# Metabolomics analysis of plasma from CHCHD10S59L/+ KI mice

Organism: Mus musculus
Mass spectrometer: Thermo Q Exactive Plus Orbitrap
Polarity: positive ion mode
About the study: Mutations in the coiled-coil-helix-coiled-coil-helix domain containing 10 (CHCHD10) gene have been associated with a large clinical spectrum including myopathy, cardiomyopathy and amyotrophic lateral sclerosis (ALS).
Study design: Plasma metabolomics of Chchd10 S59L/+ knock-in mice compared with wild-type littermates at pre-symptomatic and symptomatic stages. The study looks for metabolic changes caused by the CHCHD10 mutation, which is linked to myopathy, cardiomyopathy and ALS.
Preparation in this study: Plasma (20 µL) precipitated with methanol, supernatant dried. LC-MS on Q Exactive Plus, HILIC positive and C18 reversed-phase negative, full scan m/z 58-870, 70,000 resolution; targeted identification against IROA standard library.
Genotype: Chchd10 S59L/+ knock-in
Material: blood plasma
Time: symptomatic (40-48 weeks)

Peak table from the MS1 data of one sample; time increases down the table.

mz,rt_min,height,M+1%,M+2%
364.122,5.41,2.3e5,-,-
538.350,5.41,2.1e5,-,-
201.087,5.42,3.3e5,-,-
214.090,5.42,2.9e5,-,-
104.108,5.42,6.0e5,-,-
136.112,5.42,5.1e5,-,-
113.071,5.42,4.4e5,-,-
157.097,5.42,4.1e5,-,-
203.103,5.42,4.0e5,10,-
185.092,5.42,3.1e5,-,-
159.077,5.42,2.6e5,-,-
112.051,5.42,2.6e5,-,-
231.098,5.42,2.5e5,-,-
97.077,5.42,2.3e5,-,-
111.056,5.43,8.8e5,5,-
143.082,5.43,6.3e5,-,-
125.071,5.43,6.0e5,-,-
358.208,5.43,5.9e5,17,-
173.092,5.43,4.3e5,-,-
97.040,5.43,4.0e5,-,-
127.087,5.43,3.9e5,-,-
171.077,5.43,3.7e5,-,-
95.061,5.43,3.3e5,-,-
81.046,5.43,3.1e5,-,-
153.066,5.43,3.0e5,-,-
189.087,5.43,3.0e5,-,-
141.066,5.43,2.6e5,-,-
129.066,5.43,2.2e5,-,-
155.082,5.43,2.2e5,-,-
167.049,5.43,2.0e5,-,-
109.077,5.43,2.0e5,-,-
104.071,5.43,3.3e5,-,-
180.087,5.43,2.5e5,-,-
73.029,5.43,2.2e5,-,-
86.061,5.44,6.9e5,-,-
100.076,5.44,4.2e5,-,-
115.123,5.44,3.5e5,-,-
341.182,5.44,2.0e5,-,-
494.813,5.45,2.0e5,-,-
128.082,5.46,3.4e5,-,-
